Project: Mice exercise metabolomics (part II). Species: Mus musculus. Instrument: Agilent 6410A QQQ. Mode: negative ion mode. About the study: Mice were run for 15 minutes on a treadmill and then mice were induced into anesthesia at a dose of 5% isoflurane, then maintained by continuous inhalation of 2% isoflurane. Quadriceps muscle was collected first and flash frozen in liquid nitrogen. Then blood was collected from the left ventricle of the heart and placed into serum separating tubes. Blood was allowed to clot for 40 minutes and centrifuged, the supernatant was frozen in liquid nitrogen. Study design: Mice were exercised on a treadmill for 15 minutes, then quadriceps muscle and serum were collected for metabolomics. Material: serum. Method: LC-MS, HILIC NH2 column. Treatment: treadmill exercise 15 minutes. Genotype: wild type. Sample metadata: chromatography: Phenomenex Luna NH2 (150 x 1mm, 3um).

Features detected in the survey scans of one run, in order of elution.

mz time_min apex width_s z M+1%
426.792 16.87 1.1e3 38 - -
1095.466 16.87 8.9e2 9 - -
172.901 16.89 2.3e3 48 - -
1002.132 16.89 1.5e3 17 - -
94.983 16.89 8.3e2 26 - -
1084.904 16.90 1.8e3 7 - -
312.885 16.90 1.8e3 6 - -
272.868 16.90 1.6e3 29 - -
991.072 16.90 1.5e3 7 - -
444.761 16.90 1.0e3 26 - -
118.953 16.92 1.5e3 33 - -
1191.575 16.92 1.1e3 4 - -
274.869 16.92 8.9e2 12 - -
1103.782 16.92 8.4e2 6 - -
490.778 16.92 8.3e2 7 - -
229.013 16.94 1.4e3 18 - -
312.817 16.94 9.5e2 17 - -
1193.377 16.95 3.0e3 11 - -
172.903 16.95 1.9e3 11 - -
305.046 16.95 1.3e3 10 - -
290.864 16.95 9.7e2 15 - -
880.022 16.95 9.2e2 108 - -
252.924 16.97 2.2e3 29 - -
292.868 16.97 1.6e3 25 - -
442.769 16.97 1.6e3 42 - -
308.828 16.97 1.2e3 16 - -
738.682 16.97 1.1e3 5 - -
196.934 16.97 8.9e2 11 - -
156.991 16.99 1.4e3 42 - -
354.852 16.99 9.8e2 7 - -
844.621 16.99 9.4e2 16 - -
508.764 17.00 1.4e3 17 - -
136.926 17.04 1.1e3 5 - -
472.815 17.04 8.4e2 16 - -
308.825 17.05 1.1e3 11 - -
143.109 17.05 1.1e3 53 - -
291.031 17.07 3.6e3 34 - -
190.893 17.07 1.7e3 50 - -
488.794 17.09 2.9e3 47 - -
175.948 17.09 1.7e3 44 - -
252.849 17.10 2.6e3 49 - -
412.878 17.10 1.6e3 15 - -
291.034 17.14 3.1e3 6 - -
624.726 17.14 1.6e3 45 - -
997.014 17.14 1.2e3 31 - -
323.030 17.14 1.0e3 8 - -
546.726 17.15 1.0e3 29 - -
136.928 17.15 1.0e3 9 - -
212.904 17.17 1.4e3 54 - -
626.701 17.17 1.4e3 44 - -
196.942 17.17 1.2e3 14 - -
336.884 17.17 1.2e3 40 - -
154.939 17.19 2.2e3 20 - -
305.051 17.19 1.9e3 22 - -
394.849 17.19 1.4e3 15 - -
490.771 17.19 1.3e3 23 - -
444.767 17.19 1.0e3 29 - -
722.704 17.20 1.6e3 39 - -
434.845 17.20 9.0e2 14 - -
229.014 17.22 1.5e3 12 - -
156.988 17.22 1.1e3 10 - -
292.870 17.24 1.4e3 10 - -
178.943 17.24 9.3e2 14 - -
308.830 17.25 8.6e2 15 - -
686.720 17.27 2.3e3 15 - -
508.768 17.27 2.0e3 42 - -
356.855 17.27 8.7e2 12 - -
684.747 17.29 2.8e3 38 - -
470.812 17.29 2.4e3 43 - -
640.700 17.29 2.2e3 44 - -
305.047 17.29 1.4e3 26 - -
436.823 17.29 9.7e2 16 - -
472.819 17.29 9.5e2 22 - -
331.042 17.29 8.6e2 15 - -
350.828 17.30 3.1e3 48 - -
283.266 17.30 2.1e3 147 - -
822.650 17.30 1.7e3 32 - -
642.700 17.30 1.1e3 44 - -
776.634 17.30 9.7e2 45 - -
229.012 17.32 1.6e3 8 - -
820.678 17.32 1.3e3 38 - -
590.737 17.32 1.0e3 39 - -
588.740 17.34 3.6e3 39 - -
702.720 17.34 2.0e3 34 - -
506.769 17.34 1.5e3 46 - -
196.947 17.34 1.5e3 14 - -
394.847 17.35 1.9e3 32 - -
550.782 17.37 3.0e3 36 - -
292.922 17.37 1.6e3 34 - -
474.805 17.37 9.7e2 32 - -
548.815 17.39 4.1e3 38 - -
586.770 17.39 3.1e3 44 - -
468.812 17.39 3.1e3 37 - -
686.717 17.39 2.5e3 30 - -
662.763 17.39 1.7e3 31 - -
230.915 17.39 1.5e3 58 - -
237.903 17.39 8.5e2 19 - -
372.837 17.40 3.4e3 47 - -
738.678 17.40 2.5e3 36 - -
708.695 17.40 1.0e3 20 - -
740.676 17.40 9.8e2 37 - -
838.653 17.40 9.3e2 33 - -
370.836 17.42 2.5e3 47 - -
836.653 17.42 2.1e3 36 - -
212.907 17.42 1.0e3 9 - -
670.738 17.42 8.9e2 27 - -
414.847 17.45 3.0e3 28 - -
158.927 17.45 2.9e3 36 - -
566.788 17.45 2.9e3 34 - -
412.882 17.45 2.5e3 41 - -
724.674 17.45 1.9e3 38 - -
354.843 17.45 1.1e3 14 - -
798.697 17.45 1.1e3 29 - -
934.631 17.45 9.2e2 33 - -
472.814 17.45 8.9e2 19 - -
156.939 17.47 2.1e3 9 - -
604.744 17.47 1.9e3 39 - -
592.742 17.47 8.4e2 17 - -
332.880 17.49 4.0e3 40 - -
708.693 17.49 9.1e2 10 - -
156.936 17.50 2.0e3 50 - -
436.821 17.50 9.9e2 17 - -
474.812 17.50 9.0e2 14 - -
308.823 17.50 8.7e2 10 - -
430.857 17.52 2.3e3 31 - -
454.816 17.52 1.3e3 26 - -
546.723 17.52 1.1e3 13 - -
331.044 17.52 9.4e2 9 - -
178.942 17.52 9.4e2 9 - -
312.874 17.54 3.0e3 34 - -
512.815 17.54 1.6e3 23 - -
292.867 17.54 1.2e3 14 - -
229.014 17.55 2.1e3 18 - -
316.878 17.55 1.3e3 13 - -
444.763 17.55 8.5e2 24 - -
572.761 17.57 1.4e3 37 - -
255.235 17.59 3.9e3 88 - -
175.950 17.59 1.6e3 8 - -
693.995 17.59 1.2e3 25 - -
356.854 17.59 1.1e3 8 - -
356.849 17.60 1.1e3 22 - -
272.870 17.62 1.0e3 7 - -
374.847 17.64 1.9e3 20 - -
604.071 17.64 1.2e3 7 - -
112.939 17.64 1.0e3 4 - -
434.818 17.64 1.0e3 5 - -
235.918 17.64 8.7e2 15 - -
252.926 17.65 4.0e3 7 - -
460.030 17.65 3.7e3 5 - -
747.080 17.65 2.3e3 7 - -
178.887 17.65 1.9e3 5 - -
633.127 17.65 1.9e3 6 1 20
172.900 17.65 1.7e3 16 - -
274.876 17.65 1.2e3 5 - -
785.034 17.65 9.9e2 6 - -
440.028 17.67 2.1e3 4 1 29
124.010 17.67 9.8e2 18 - -
996.400 17.67 9.0e2 4 - -
687.058 17.67 9.0e2 6 - -
519.993 17.67 8.5e2 5 - -
121.033 17.67 8.3e2 7 - -
272.880 17.69 2.8e3 4 - -
195.907 17.69 1.7e3 5 - -
482.009 17.69 1.3e3 5 - -
633.915 17.69 1.1e3 6 - -
725.110 17.69 1.0e3 5 - -
997.403 17.69 9.6e2 7 - -
435.984 17.70 2.4e3 6 - -
437.978 17.70 1.1e3 7 - -
116.930 17.70 1.1e3 8 - -
384.033 17.70 1.1e3 6 - -
116.964 17.70 1.0e3 21 - -
587.309 17.72 4.0e3 7 1 44
573.293 17.72 3.1e3 5 1 48
559.276 17.72 2.1e3 9 - -
132.939 17.72 1.9e3 25 - -
545.263 17.72 1.4e3 7 - -
176.047 17.72 1.1e3 39 - -
132.871 17.75 2.1e3 11 - -
197.812 17.75 1.5e3 16 - -
364.892 17.75 1.1e3 11 - -
133.013 17.75 1.0e3 7 - -
285.106 17.75 9.1e2 12 - -
195.813 17.77 1.4e3 10 - -
489.276 17.77 8.5e2 12 - -
249.038 17.79 2.9e3 14 - -
170.835 17.79 1.2e3 9 - -
292.889 17.79 1.1e3 10 - -
258.924 17.79 1.1e3 15 - -
162.843 17.79 9.7e2 14 - -
470.261 17.79 9.1e2 5 - -
286.838 17.79 8.8e2 14 - -
210.933 17.80 3.6e3 13 1 12
229.019 17.80 1.3e3 6 - -
160.844 17.80 1.1e3 11 - -
268.902 17.80 1.0e3 11 - -
214.914 17.80 9.1e2 12 - -
341.036 17.80 8.7e2 9 - -
154.945 17.82 4.0e3 19 - -
134.927 17.82 1.9e3 11 - -
487.285 17.82 1.6e3 13 1 46
274.055 17.82 1.5e3 10 - -
345.093 17.82 1.4e3 14 - -
138.943 17.82 1.3e3 11 - -
339.036 17.82 1.1e3 13 - -
325.021 17.84 2.0e3 13 - -
331.105 17.84 9.1e2 10 - -
327.018 17.85 8.8e2 6 - -
520.930 17.89 2.6e3 15 - -
775.360 17.89 1.6e3 9 2 97
307.082 17.89 9.3e2 10 - -
261.070 17.92 2.4e3 7 - -
451.011 17.92 1.1e3 5 - -
466.998 17.94 3.0e3 18 - -
194.907 17.94 1.5e3 13 - -
275.093 17.94 1.5e3 6 - -
556.903 17.94 1.5e3 17 - -
618.902 17.94 1.0e3 11 - -
594.862 17.94 1.0e3 10 - -
534.857 17.94 8.8e2 13 - -
256.239 17.94 8.4e2 28 - -
494.907 17.94 8.4e2 21 - -
890.957 17.95 1.0e3 14 1 34
442.956 17.97 3.5e3 30 1 20
421.977 17.97 2.1e3 26 - -
906.929 17.97 1.6e3 15 1 31
496.892 17.97 1.2e3 21 - -
406.000 17.97 8.5e2 6 - -
480.913 17.99 8.6e2 19 - -
581.965 17.99 8.6e2 7 - -
791.002 18.00 2.0e3 24 - -
423.969 18.00 1.5e3 21 - -
815.044 18.00 1.3e3 24 1 34
562.959 18.00 1.1e3 19 - -
868.974 18.02 3.9e3 19 1 28
846.928 18.02 1.5e3 24 1 28
807.978 18.02 1.3e3 22 - -
808.965 18.04 3.9e3 22 1 28
853.000 18.04 1.9e3 24 - -
409.002 18.04 9.0e2 17 - -
792.995 18.05 3.1e3 22 1 35
408.005 18.05 2.1e3 21 - -
1179.038 18.05 1.1e3 18 - -
1125.053 18.05 1.1e3 17 - -
1130.058 18.05 9.2e2 6 1 79
156.990 18.05 8.7e2 13 - -
350.047 18.07 2.7e3 17 - -
370.026 18.07 2.1e3 26 - -
446.987 18.07 2.1e3 7 - -
828.958 18.07 1.3e3 24 - -
1142.035 18.07 1.1e3 20 1 75
171.140 18.07 1.0e3 71 - -
1182.995 18.07 9.2e2 12 - -
945.021 18.07 9.1e2 16 1 62
1157.002 18.09 3.4e3 19 1 48
580.967 18.09 2.0e3 19 1 33
967.003 18.09 1.6e3 69 - -
696.410 18.09 1.2e3 10 - -
739.052 18.09 8.8e2 23 - -
389.000 18.09 8.7e2 13 - -
844.931 18.10 2.2e3 23 - -
541.102 18.10 2.0e3 17 1 33
268.078 18.10 1.2e3 20 - -
958.982 18.10 9.1e2 15 - -
1106.056 18.10 8.6e2 14 - -
926.044 18.12 2.0e3 15 2 61
1100.066 18.12 1.9e3 13 2 94
387.999 18.12 1.2e3 13 - -
564.955 18.12 1.1e3 17 - -
1111.064 18.12 8.6e2 14 2 73
143.108 18.12 8.5e2 27 - -
96.971 18.14 1.4e3 12 - -
797.010 18.14 1.3e3 12 1 41
899.577 18.14 1.1e3 15 - -
360.106 18.15 2.5e3 8 - -
719.053 18.15 2.1e3 14 1 33
408.009 18.15 1.9e3 8 - -
708.154 18.15 1.8e3 8 1 34
737.045 18.15 1.6e3 15 1 39
577.059 18.15 1.5e3 17 1 28
1092.079 18.15 1.5e3 15 2 87
409.007 18.15 9.7e2 17 - -
528.992 18.15 8.5e2 19 - -
1081.589 18.17 4.2e3 12 1 37
1141.031 18.17 2.8e3 21 - -
173.016 18.17 2.4e3 20 - -
1073.102 18.17 2.1e3 13 2 69
703.074 18.17 1.6e3 16 1 36
451.015 18.17 1.5e3 16 1 29
918.057 18.17 1.4e3 15 - -
150.981 18.19 2.8e3 22 - -
899.079 18.19 1.9e3 15 - -
138.981 18.19 1.7e3 22 - -
654.129 18.19 1.6e3 9 1 26
1085.092 18.19 1.5e3 16 1 43
1054.127 18.19 1.2e3 10 2 85
427.016 18.20 3.1e3 20 - -
736.046 18.20 2.4e3 20 - -
693.088 18.20 2.2e3 6 1 43
711.097 18.20 1.5e3 8 - -
766.161 18.22 1.3e3 8 - -
128.036 18.22 1.2e3 7 - -
401.060 18.22 1.1e3 6 - -
918.555 18.22 9.0e2 17 - -
146.047 18.24 1.3e3 6 - -
496.899 18.27 8.9e2 13 - -
194.908 18.29 1.4e3 20 - -
518.888 18.29 8.8e2 13 - -
229.015 18.30 1.0e3 20 - -
189.042 18.30 9.8e2 11 - -
256.237 18.32 9.7e2 34 - -
116.962 18.32 8.4e2 15 - -
275.022 18.35 1.7e3 7 - -
136.941 18.39 1.4e3 10 - -
116.965 18.39 1.0e3 24 - -
288.912 18.40 3.3e3 20 - -
174.952 18.40 2.5e3 43 - -
236.863 18.40 1.0e3 38 - -
276.050 18.40 8.8e2 12 - -
134.928 18.42 1.3e3 29 - -
248.977 18.44 2.4e3 19 - -
132.941 18.44 1.5e3 9 - -
209.937 18.44 1.3e3 19 - -
114.928 18.44 8.8e2 51 - -
110.901 18.44 8.7e2 54 - -
136.938 18.45 1.9e3 57 - -
339.036 18.45 1.4e3 18 - -
292.894 18.45 1.3e3 20 - -
336.898 18.45 9.6e2 8 - -
157.017 18.47 1.8e3 5 - -
203.057 18.47 8.6e2 8 - -
196.908 18.47 8.3e2 5 - -
197.812 18.49 2.0e3 13 - -
233.927 18.49 2.0e3 19 - -
364.893 18.49 1.2e3 18 - -
203.061 18.49 1.0e3 14 - -
325.023 18.50 2.3e3 17 - -
274.054 18.50 1.6e3 17 - -
345.091 18.50 1.5e3 19 1 25
173.958 18.50 1.2e3 27 - -
327.020 18.50 1.2e3 21 - -
331.108 18.50 9.3e2 17 - -
173.962 18.52 1.3e3 15 - -
287.913 18.52 1.3e3 19 - -
310.903 18.52 1.1e3 16 - -
263.051 18.52 8.6e2 14 - -
60.996 18.52 8.6e2 19 - -
329.095 18.52 8.5e2 10 - -
134.897 18.54 1.4e3 47 - -
170.906 18.54 1.0e3 20 - -
234.925 18.55 2.1e3 13 - -
742.068 18.55 1.3e3 7 - -
250.981 18.55 1.1e3 21 - -
143.109 18.55 1.1e3 48 - -
195.813 18.57 1.6e3 31 - -
214.916 18.57 9.9e2 19 - -
205.038 18.60 8.7e2 6 - -
176.048 18.62 1.1e3 55 - -
196.040 18.64 1.8e3 9 - -
155.001 18.64 1.2e3 6 - -
410.083 18.64 1.2e3 11 - -
134.039 18.64 1.2e3 11 - -
412.082 18.64 1.1e3 8 - -
301.015 18.65 3.3e3 12 - -
372.972 18.65 2.6e3 12 1 25
87.010 18.65 2.3e3 10 - -
579.028 18.65 1.5e3 7 1 25
417.096 18.65 1.2e3 11 - -
294.000 18.67 3.9e3 11 - -
425.094 18.67 3.0e3 10 1 27
147.032 18.67 2.4e3 9 - -
199.046 18.67 9.9e2 9 - -
433.298 18.69 1.2e3 100 - -
302.912 18.69 1.0e3 7 - -
208.072 18.69 9.8e2 22 - -
179.031 18.69 9.4e2 10 - -
295.994 18.70 2.2e3 9 - -
371.974 18.70 8.8e2 10 - -
184.988 18.74 1.0e3 8 - -
154.996 18.74 9.9e2 5 - -
369.024 18.75 1.5e3 18 1 17
135.031 18.75 8.4e2 9 - -
297.826 18.77 8.6e2 4 - -
85.031 18.79 2.8e3 15 - -
248.974 18.80 2.7e3 60 - -
160.845 18.80 1.5e3 16 - -
470.255 18.80 8.7e2 6 - -
285.103 18.84 9.1e2 32 - -
489.283 18.85 1.3e3 13 - -
219.849 18.85 9.1e2 12 - -
233.925 18.90 2.0e3 14 - -
115.078 18.90 8.5e2 15 - -
249.042 18.92 3.6e3 13 - -
168.994 18.94 2.9e3 8 - -
157.123 18.94 1.2e3 12 - -
327.017 18.94 1.0e3 12 - -
168.991 18.95 2.8e3 8 - -
160.843 18.95 1.5e3 20 - -
250.981 18.95 1.3e3 30 - -
209.936 18.95 1.2e3 6 - -
